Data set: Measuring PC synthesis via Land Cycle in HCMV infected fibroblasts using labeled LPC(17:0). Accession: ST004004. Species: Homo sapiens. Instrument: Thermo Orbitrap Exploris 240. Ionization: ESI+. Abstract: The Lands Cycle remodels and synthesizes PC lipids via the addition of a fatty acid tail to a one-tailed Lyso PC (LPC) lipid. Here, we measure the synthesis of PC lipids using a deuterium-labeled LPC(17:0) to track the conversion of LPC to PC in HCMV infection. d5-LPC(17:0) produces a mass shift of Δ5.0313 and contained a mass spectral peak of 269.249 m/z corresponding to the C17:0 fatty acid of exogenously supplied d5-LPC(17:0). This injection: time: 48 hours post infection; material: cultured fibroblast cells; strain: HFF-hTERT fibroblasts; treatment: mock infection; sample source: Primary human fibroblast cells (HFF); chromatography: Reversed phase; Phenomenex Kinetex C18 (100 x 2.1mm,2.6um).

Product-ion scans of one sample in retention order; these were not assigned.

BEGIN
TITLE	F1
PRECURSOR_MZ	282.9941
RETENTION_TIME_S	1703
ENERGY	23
76.994: I = 79
119.043: I = 92
228.969: I = 100
275.059: I = 79
END

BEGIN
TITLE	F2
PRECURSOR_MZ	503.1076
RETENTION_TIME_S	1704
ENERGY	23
66.994: I = 37
149.045: I = 38
202.066: I = 72
202.089: I = 75
281.051: I = 42
299.062: I = 100
387.142: I = 36
387.743: I = 35
415.037: I = 92
448.275: I = 42
END

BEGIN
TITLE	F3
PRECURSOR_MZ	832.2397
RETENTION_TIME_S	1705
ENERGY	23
221.084: I = 10
239.095: I = 12
281.051: I = 11
299.062: I = 24
355.070: I = 100
396.235: I = 11
415.038: I = 17
429.089: I = 17
503.108: I = 11
634.475: I = 10
END

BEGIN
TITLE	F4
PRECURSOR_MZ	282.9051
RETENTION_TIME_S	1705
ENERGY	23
53.944: I = 54
70.064: I = 58
130.174: I = 51
228.968: I = 100
END

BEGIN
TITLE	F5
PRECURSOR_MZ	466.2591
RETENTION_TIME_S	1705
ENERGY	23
93.954: I = 68
156.934: I = 72
228.966: I = 100
409.256: I = 82
END

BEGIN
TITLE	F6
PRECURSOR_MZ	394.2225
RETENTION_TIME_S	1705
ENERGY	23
98.095: I = 46
104.102: I = 47
148.811: I = 52
182.942: I = 54
190.868: I = 50
202.066: I = 100
228.971: I = 63
324.144: I = 49
329.928: I = 51
367.208: I = 50
END

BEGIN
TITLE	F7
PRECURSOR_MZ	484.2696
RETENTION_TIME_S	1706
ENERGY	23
62.931: I = 46
147.947: I = 54
202.066: I = 100
229.174: I = 54
340.982: I = 52
362.210: I = 62
375.399: I = 54
484.274: I = 63
END

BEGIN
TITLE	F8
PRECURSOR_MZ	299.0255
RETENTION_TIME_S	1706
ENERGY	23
63.232: I = 85
68.679: I = 88
78.464: I = 88
93.823: I = 83
95.232: I = 78
100.467: I = 91
136.051: I = 83
166.777: I = 92
191.488: I = 100
270.638: I = 93
END

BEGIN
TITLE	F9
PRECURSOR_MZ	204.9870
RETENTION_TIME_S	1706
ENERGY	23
79.088: I = 14
88.978: I = 35
90.061: I = 13
204.987: I = 100
END

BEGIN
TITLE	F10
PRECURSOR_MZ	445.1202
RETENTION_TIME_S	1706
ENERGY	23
90.968: I = 75
104.065: I = 59
212.965: I = 67
223.935: I = 80
228.970: I = 85
290.739: I = 63
296.873: I = 68
359.031: I = 100
387.837: I = 75
417.507: I = 60
END

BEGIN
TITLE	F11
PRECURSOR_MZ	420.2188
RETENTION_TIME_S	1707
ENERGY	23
51.117: I = 83
52.509: I = 84
62.165: I = 82
84.170: I = 88
86.815: I = 80
90.064: I = 91
94.917: I = 100
121.436: I = 92
154.013: I = 82
313.599: I = 100
END

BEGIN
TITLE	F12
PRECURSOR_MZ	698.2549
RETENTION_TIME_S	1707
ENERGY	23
157.144: I = 54
163.178: I = 50
221.085: I = 68
228.958: I = 76
228.971: I = 100
244.931: I = 53
390.476: I = 56
393.372: I = 50
468.241: I = 56
622.444: I = 52
END

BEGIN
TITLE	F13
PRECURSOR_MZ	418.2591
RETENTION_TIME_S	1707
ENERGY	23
58.980: I = 94
62.081: I = 100
168.201: I = 89
176.920: I = 99
304.100: I = 87
END

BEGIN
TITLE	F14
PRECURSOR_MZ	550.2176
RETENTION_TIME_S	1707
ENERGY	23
102.853: I = 92
199.002: I = 85
270.319: I = 84
514.475: I = 100
END

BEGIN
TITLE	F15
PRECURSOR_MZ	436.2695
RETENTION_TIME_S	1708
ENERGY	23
87.982: I = 61
120.841: I = 50
142.817: I = 58
206.938: I = 53
228.966: I = 100
259.846: I = 51
374.889: I = 54
392.690: I = 51
END

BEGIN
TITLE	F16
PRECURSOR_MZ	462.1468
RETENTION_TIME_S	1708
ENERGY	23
99.944: I = 55
228.962: I = 100
261.946: I = 60
312.871: I = 67
351.708: I = 67
END

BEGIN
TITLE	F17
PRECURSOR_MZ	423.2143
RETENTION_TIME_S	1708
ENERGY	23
151.087: I = 10
166.173: I = 10
259.324: I = 11
358.063: I = 9
379.110: I = 10
391.343: I = 10
400.178: I = 11
423.214: I = 100
END

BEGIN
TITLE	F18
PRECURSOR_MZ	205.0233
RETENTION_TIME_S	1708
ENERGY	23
75.911: I = 9
88.978: I = 15
104.141: I = 9
132.027: I = 7
205.024: I = 100
END

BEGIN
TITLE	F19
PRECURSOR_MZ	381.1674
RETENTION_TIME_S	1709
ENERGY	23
58.445: I = 5
61.369: I = 5
69.805: I = 5
73.869: I = 5
146.323: I = 5
193.668: I = 5
228.969: I = 10
381.167: I = 100
END

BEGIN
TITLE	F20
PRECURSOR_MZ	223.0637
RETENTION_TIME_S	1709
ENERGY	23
119.072: I = 15
198.827: I = 14
203.911: I = 14
223.064: I = 100
END

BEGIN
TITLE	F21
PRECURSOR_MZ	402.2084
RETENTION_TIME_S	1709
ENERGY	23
52.994: I = 69
59.212: I = 88
66.605: I = 71
70.171: I = 69
75.600: I = 76
76.638: I = 73
127.862: I = 100
282.566: I = 84
327.495: I = 75
355.377: I = 70
END

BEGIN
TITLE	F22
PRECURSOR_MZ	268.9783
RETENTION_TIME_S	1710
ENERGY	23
55.153: I = 94
59.762: I = 87
70.836: I = 86
82.648: I = 87
90.307: I = 89
102.637: I = 85
114.226: I = 100
246.323: I = 90
249.087: I = 96
266.341: I = 93
END

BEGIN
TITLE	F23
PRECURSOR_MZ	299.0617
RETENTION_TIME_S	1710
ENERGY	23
133.907: I = 67
228.965: I = 100
230.118: I = 61
247.025: I = 75
END

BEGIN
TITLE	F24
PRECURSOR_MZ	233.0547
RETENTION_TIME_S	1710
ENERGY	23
85.957: I = 13
113.962: I = 11
121.112: I = 12
145.154: I = 10
204.036: I = 14
211.137: I = 12
221.004: I = 12
225.212: I = 10
228.966: I = 82
233.054: I = 100
END

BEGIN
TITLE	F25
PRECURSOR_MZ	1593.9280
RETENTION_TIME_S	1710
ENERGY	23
202.077: I = 100
239.490: I = 20
252.845: I = 20
268.279: I = 24
412.222: I = 21
466.766: I = 20
514.809: I = 19
540.762: I = 21
795.569: I = 21
967.323: I = 21
END

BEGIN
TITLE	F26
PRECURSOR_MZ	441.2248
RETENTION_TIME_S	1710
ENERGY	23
202.078: I = 29
298.862: I = 5
390.698: I = 4
401.250: I = 4
441.224: I = 100
END

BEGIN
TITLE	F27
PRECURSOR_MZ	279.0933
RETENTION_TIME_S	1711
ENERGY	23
80.948: I = 5
89.040: I = 5
108.939: I = 5
118.947: I = 6
202.078: I = 31
203.082: I = 7
208.217: I = 6
228.968: I = 19
279.093: I = 100
END

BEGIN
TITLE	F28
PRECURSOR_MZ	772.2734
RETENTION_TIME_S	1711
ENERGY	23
88.978: I = 30
202.078: I = 100
218.807: I = 16
271.017: I = 17
END

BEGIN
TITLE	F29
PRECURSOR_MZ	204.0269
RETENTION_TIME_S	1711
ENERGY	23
46.002: I = 12
88.978: I = 13
204.027: I = 100
END

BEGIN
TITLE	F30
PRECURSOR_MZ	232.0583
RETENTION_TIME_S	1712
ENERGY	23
127.938: I = 15
201.963: I = 12
202.078: I = 59
220.195: I = 13
232.058: I = 100
END

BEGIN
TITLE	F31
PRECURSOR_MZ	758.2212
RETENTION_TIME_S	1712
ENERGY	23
202.078: I = 26
221.085: I = 22
239.095: I = 25
281.051: I = 45
299.062: I = 100
355.069: I = 45
359.029: I = 42
415.036: I = 52
429.088: I = 71
503.107: I = 58
END

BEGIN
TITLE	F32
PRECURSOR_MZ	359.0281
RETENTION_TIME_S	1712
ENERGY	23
145.844: I = 20
149.091: I = 23
202.078: I = 100
228.965: I = 37
344.891: I = 21
END

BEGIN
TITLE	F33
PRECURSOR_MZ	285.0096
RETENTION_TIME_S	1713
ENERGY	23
78.995: I = 74
214.023: I = 73
220.899: I = 68
228.961: I = 100
253.064: I = 79
END

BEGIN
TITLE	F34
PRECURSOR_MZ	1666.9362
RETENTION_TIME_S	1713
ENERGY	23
171.319: I = 82
247.641: I = 75
269.093: I = 89
423.885: I = 84
432.246: I = 91
509.707: I = 100
541.060: I = 90
794.535: I = 77
END

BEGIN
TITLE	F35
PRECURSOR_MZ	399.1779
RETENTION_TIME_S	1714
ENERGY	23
75.005: I = 2
137.967: I = 2
228.956: I = 2
228.969: I = 5
330.945: I = 2
353.094: I = 2
399.178: I = 100
END

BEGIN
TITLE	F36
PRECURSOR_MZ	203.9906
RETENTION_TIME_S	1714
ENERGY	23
121.149: I = 16
159.958: I = 21
203.991: I = 100
END

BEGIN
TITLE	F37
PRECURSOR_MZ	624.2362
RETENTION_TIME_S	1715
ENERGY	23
86.982: I = 46
108.935: I = 46
202.066: I = 100
209.039: I = 51
224.024: I = 49
308.930: I = 45
409.988: I = 41
579.464: I = 49
END

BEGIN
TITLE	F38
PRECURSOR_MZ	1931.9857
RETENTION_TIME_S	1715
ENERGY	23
156.474: I = 15
208.671: I = 18
228.969: I = 100
347.235: I = 14
537.427: I = 16
624.662: I = 16
910.644: I = 18
1739.934: I = 16
1768.237: I = 18
1768.604: I = 17
END

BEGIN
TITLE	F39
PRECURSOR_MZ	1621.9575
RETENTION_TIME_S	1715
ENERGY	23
152.478: I = 51
154.864: I = 48
185.653: I = 59
188.665: I = 46
202.066: I = 100
218.394: I = 47
218.409: I = 42
295.948: I = 47
303.001: I = 43
1177.203: I = 51
END

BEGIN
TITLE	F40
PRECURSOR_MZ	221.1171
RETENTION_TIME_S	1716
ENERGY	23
90.977: I = 33
202.089: I = 13
221.117: I = 100
END

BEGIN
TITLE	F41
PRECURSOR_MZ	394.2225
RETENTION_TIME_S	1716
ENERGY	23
84.114: I = 51
88.978: I = 64
97.854: I = 50
228.963: I = 100
END

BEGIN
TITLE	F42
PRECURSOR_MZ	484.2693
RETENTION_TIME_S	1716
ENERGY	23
52.931: I = 58
72.005: I = 54
115.115: I = 57
126.121: I = 61
282.888: I = 75
484.275: I = 100
END

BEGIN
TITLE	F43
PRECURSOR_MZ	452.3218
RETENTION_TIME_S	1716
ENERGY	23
113.018: I = 69
136.925: I = 67
164.070: I = 79
228.964: I = 100
344.168: I = 71
448.315: I = 74
END

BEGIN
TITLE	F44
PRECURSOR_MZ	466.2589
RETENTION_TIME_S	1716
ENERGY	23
97.876: I = 51
103.023: I = 65
134.076: I = 54
168.797: I = 64
202.089: I = 100
228.965: I = 80
END

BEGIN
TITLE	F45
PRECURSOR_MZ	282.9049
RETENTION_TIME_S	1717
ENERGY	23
139.149: I = 80
188.980: I = 85
228.966: I = 100
END

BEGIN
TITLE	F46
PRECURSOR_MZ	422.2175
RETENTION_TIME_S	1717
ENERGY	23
114.008: I = 73
145.124: I = 73
228.968: I = 100
261.738: I = 78
406.419: I = 77
END

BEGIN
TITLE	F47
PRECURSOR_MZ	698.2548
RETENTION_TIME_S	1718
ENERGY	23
80.948: I = 64
112.860: I = 55
197.182: I = 57
228.966: I = 100
239.095: I = 66
283.956: I = 49
295.102: I = 86
356.844: I = 55
365.952: I = 62
528.689: I = 64
END

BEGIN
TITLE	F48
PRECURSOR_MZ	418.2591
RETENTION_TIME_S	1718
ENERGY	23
116.149: I = 96
220.867: I = 86
223.055: I = 94
225.987: I = 100
298.161: I = 94
END

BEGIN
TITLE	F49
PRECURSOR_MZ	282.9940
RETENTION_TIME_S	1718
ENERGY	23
51.230: I = 100
51.790: I = 86
55.805: I = 76
64.937: I = 78
65.610: I = 66
83.749: I = 71
147.694: I = 74
173.721: I = 92
177.672: I = 80
END

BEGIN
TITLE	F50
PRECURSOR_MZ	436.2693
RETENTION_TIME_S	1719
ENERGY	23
75.886: I = 65
88.978: I = 69
178.184: I = 54
228.963: I = 100
END

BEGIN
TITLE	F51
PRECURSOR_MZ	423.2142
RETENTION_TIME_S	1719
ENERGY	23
228.965: I = 15
308.203: I = 10
324.849: I = 10
423.214: I = 100
END

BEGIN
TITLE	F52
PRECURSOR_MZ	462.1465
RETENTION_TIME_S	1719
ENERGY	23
142.824: I = 37
167.128: I = 39
228.966: I = 100
254.899: I = 38
301.802: I = 37
END

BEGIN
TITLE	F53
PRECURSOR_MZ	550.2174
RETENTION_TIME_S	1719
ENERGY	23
88.978: I = 63
109.079: I = 54
202.089: I = 100
296.299: I = 61
337.728: I = 55
543.712: I = 59
END

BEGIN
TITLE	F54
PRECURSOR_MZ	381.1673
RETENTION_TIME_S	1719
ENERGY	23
53.999: I = 5
123.023: I = 5
124.114: I = 6
156.167: I = 5
202.089: I = 11
210.934: I = 5
228.968: I = 12
293.791: I = 5
361.056: I = 5
381.167: I = 100
END

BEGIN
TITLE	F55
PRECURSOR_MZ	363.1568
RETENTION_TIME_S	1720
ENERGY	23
88.978: I = 31
120.914: I = 18
131.098: I = 20
228.966: I = 30
233.054: I = 26
278.864: I = 21
363.155: I = 100
END

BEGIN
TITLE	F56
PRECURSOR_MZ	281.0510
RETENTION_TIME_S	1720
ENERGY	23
113.859: I = 46
148.834: I = 43
261.937: I = 42
281.051: I = 100
END

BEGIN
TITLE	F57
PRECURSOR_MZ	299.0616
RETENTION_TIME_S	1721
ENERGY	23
54.911: I = 47
74.001: I = 44
115.127: I = 46
202.066: I = 100
276.879: I = 54
299.064: I = 57
END

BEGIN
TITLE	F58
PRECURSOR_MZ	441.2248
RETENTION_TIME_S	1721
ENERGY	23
94.063: I = 3
110.059: I = 4
334.880: I = 4
409.203: I = 4
441.225: I = 100
END

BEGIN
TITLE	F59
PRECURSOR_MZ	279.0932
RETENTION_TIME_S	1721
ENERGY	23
105.856: I = 4
166.122: I = 4
202.089: I = 9
218.185: I = 5
228.968: I = 5
279.093: I = 100
END

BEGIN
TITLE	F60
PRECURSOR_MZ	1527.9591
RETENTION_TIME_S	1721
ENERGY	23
177.600: I = 50
186.633: I = 58
202.089: I = 100
202.527: I = 55
217.018: I = 49
223.851: I = 53
272.354: I = 50
322.431: I = 47
649.480: I = 57
732.023: I = 52
END

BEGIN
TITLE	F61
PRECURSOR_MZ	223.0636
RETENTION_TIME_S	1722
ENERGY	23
50.043: I = 28
76.075: I = 25
142.061: I = 25
208.174: I = 23
223.064: I = 100
END

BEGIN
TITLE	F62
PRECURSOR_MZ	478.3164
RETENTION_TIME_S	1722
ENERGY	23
228.271: I = 50
228.967: I = 100
296.769: I = 52
377.813: I = 50
387.916: I = 55
437.171: I = 56
END

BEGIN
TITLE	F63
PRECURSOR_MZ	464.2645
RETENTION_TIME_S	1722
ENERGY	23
60.964: I = 84
251.887: I = 85
288.242: I = 88
323.781: I = 85
326.757: I = 98
375.950: I = 100
END

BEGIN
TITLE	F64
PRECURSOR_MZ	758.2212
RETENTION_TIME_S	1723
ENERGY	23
167.056: I = 14
221.085: I = 22
239.095: I = 26
281.052: I = 40
299.062: I = 100
355.070: I = 45
359.028: I = 50
415.036: I = 61
429.088: I = 66
503.107: I = 62
END

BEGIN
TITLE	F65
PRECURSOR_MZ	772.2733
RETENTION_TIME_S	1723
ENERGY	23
83.927: I = 60
133.066: I = 50
202.089: I = 100
228.961: I = 88
280.079: I = 61
301.274: I = 50
524.271: I = 54
640.846: I = 51
643.419: I = 52
655.499: I = 52
END

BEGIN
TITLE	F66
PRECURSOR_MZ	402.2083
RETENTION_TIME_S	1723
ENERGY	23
161.929: I = 99
223.782: I = 95
290.023: I = 100
306.967: I = 99
END

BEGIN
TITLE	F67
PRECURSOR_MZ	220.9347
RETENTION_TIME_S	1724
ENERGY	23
81.079: I = 24
90.977: I = 100
202.089: I = 48
END

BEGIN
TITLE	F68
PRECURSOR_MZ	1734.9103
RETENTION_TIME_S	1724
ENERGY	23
165.448: I = 65
190.534: I = 73
191.569: I = 63
202.066: I = 100
221.078: I = 58
465.026: I = 90
864.727: I = 68
1442.795: I = 72
1463.220: I = 80
END

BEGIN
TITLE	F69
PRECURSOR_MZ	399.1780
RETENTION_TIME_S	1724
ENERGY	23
56.011: I = 2
76.959: I = 2
109.908: I = 2
184.192: I = 2
206.133: I = 2
219.001: I = 2
228.961: I = 3
272.195: I = 2
399.177: I = 100
END

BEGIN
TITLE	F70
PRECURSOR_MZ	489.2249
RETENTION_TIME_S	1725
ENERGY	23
86.620: I = 7
95.654: I = 6
125.267: I = 6
127.538: I = 6
137.805: I = 9
140.763: I = 6
154.786: I = 6
174.119: I = 8
202.096: I = 8
489.225: I = 100
END

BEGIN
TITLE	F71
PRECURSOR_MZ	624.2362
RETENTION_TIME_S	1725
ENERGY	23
76.042: I = 56
202.089: I = 100
312.102: I = 63
329.658: I = 58
620.392: I = 72
END

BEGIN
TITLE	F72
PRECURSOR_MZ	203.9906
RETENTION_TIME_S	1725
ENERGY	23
121.843: I = 14
203.990: I = 100
END

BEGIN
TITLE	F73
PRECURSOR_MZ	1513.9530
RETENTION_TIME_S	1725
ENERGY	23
202.078: I = 100
228.972: I = 32
241.206: I = 22
336.247: I = 26
374.893: I = 23
393.428: I = 32
415.462: I = 25
418.051: I = 23
624.669: I = 29
922.958: I = 31
END

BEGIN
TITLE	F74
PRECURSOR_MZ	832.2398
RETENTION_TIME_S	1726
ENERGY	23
94.953: I = 10
149.046: I = 14
202.078: I = 38
221.085: I = 13
281.052: I = 13
299.062: I = 23
355.070: I = 100
415.037: I = 15
429.089: I = 16
513.662: I = 10
END

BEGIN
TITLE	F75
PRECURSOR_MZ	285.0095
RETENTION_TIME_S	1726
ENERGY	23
57.002: I = 16
124.156: I = 14
189.018: I = 16
202.078: I = 100
213.959: I = 20
228.966: I = 26
END

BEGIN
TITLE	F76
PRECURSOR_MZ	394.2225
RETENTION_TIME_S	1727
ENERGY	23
78.024: I = 19
88.978: I = 20
89.905: I = 18
96.950: I = 16
138.856: I = 18
202.077: I = 100
224.149: I = 18
228.965: I = 23
305.952: I = 16
362.021: I = 17
END

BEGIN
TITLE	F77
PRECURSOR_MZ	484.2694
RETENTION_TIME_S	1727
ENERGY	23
58.086: I = 15
107.065: I = 15
175.046: I = 15
202.078: I = 100
237.794: I = 16
267.183: I = 14
359.245: I = 16
396.197: I = 16
451.825: I = 15
484.276: I = 32
END

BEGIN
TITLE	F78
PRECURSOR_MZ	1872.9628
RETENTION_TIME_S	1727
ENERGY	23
179.141: I = 19
202.078: I = 100
246.469: I = 17
422.169: I = 17
439.791: I = 18
444.409: I = 16
746.526: I = 17
932.375: I = 21
1140.885: I = 20
1144.608: I = 18
END

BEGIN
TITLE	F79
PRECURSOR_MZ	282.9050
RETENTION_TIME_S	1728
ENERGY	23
66.928: I = 15
67.041: I = 17
202.078: I = 100
203.085: I = 19
228.969: I = 24
268.969: I = 17
271.201: I = 19
END

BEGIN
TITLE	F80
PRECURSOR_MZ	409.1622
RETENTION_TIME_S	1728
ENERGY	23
162.901: I = 20
202.078: I = 100
203.081: I = 22
220.861: I = 18
331.695: I = 17
345.212: I = 17
409.161: I = 93
END

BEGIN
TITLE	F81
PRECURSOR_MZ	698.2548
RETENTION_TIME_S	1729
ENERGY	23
84.083: I = 52
176.042: I = 53
183.925: I = 55
228.964: I = 100
255.914: I = 58
265.838: I = 49
295.105: I = 80
298.060: I = 59
560.343: I = 51
624.668: I = 54
END

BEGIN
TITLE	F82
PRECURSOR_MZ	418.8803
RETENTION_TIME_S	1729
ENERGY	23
53.030: I = 100
55.986: I = 79
228.967: I = 96
288.003: I = 81
290.939: I = 89
END

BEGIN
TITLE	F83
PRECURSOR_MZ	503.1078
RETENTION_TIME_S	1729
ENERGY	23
78.882: I = 32
118.848: I = 28
185.874: I = 28
228.961: I = 38
281.052: I = 41
299.063: I = 100
318.252: I = 28
355.363: I = 31
359.030: I = 44
415.037: I = 68
END

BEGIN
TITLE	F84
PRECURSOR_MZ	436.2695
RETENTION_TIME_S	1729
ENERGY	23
91.948: I = 80
142.958: I = 84
223.143: I = 83
228.970: I = 100
366.155: I = 91
END

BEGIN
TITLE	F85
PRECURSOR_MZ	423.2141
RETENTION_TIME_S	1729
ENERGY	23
183.928: I = 8
228.963: I = 15
245.278: I = 8
317.731: I = 8
368.930: I = 8
418.749: I = 8
423.214: I = 100
END

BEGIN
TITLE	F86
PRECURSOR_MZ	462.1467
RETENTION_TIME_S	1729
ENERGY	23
62.004: I = 49
70.096: I = 65
195.203: I = 60
228.969: I = 100
248.975: I = 54
264.979: I = 51
END

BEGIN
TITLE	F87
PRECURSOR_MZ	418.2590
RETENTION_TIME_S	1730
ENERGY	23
61.048: I = 53
74.905: I = 62
127.835: I = 51
138.956: I = 54
201.241: I = 72
228.968: I = 100
324.380: I = 63
END

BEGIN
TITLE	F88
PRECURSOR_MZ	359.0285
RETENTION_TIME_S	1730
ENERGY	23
84.922: I = 59
116.019: I = 48
144.876: I = 50
191.085: I = 59
202.066: I = 100
228.963: I = 56
END

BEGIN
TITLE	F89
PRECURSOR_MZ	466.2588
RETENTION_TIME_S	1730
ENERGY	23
53.960: I = 82
228.971: I = 100
297.095: I = 81
343.363: I = 90
END

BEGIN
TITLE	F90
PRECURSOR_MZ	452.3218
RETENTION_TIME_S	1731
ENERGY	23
61.910: I = 35
149.078: I = 32
170.904: I = 33
202.089: I = 66
228.966: I = 100
297.757: I = 30
446.383: I = 36
END

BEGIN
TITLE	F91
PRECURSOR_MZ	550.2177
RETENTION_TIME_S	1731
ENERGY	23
72.091: I = 100
160.148: I = 99
236.073: I = 93
474.906: I = 85
537.147: I = 94
END

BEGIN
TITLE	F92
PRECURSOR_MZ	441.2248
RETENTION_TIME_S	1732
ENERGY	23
58.906: I = 4
186.807: I = 4
228.969: I = 5
441.224: I = 100
END

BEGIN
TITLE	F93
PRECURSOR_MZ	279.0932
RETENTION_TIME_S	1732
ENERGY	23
63.080: I = 4
158.979: I = 4
164.208: I = 4
279.093: I = 100
END

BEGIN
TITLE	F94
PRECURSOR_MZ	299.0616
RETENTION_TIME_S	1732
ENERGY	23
64.032: I = 56
84.898: I = 61
170.015: I = 64
222.000: I = 64
225.127: I = 100
226.953: I = 59
228.965: I = 66
262.084: I = 58
END

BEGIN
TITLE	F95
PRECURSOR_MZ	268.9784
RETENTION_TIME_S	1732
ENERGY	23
52.287: I = 90
57.712: I = 86
66.701: I = 89
72.740: I = 92
104.346: I = 90
105.545: I = 89
179.061: I = 93
212.451: I = 100
256.961: I = 98
END

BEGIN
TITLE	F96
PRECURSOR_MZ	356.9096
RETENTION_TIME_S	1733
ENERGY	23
73.047: I = 100
82.917: I = 39
227.758: I = 36
229.761: I = 37
287.006: I = 78
END

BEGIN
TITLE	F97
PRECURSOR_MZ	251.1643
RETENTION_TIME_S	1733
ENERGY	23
135.081: I = 38
203.163: I = 25
228.957: I = 74
228.973: I = 96
251.164: I = 100
END

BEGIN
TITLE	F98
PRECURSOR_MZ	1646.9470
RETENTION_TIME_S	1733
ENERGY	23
228.966: I = 91
235.734: I = 83
260.966: I = 95
309.604: I = 100
348.232: I = 87
426.259: I = 99
432.615: I = 89
553.942: I = 91
661.644: I = 96
END

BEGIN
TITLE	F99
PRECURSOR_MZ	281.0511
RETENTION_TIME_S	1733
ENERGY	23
71.062: I = 45
108.863: I = 41
202.089: I = 77
281.050: I = 100
END

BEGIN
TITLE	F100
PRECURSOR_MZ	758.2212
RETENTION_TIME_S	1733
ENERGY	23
149.045: I = 11
221.084: I = 19
239.095: I = 24
281.051: I = 35
299.061: I = 100
355.070: I = 54
359.029: I = 42
415.037: I = 50
429.089: I = 71
503.106: I = 51
END
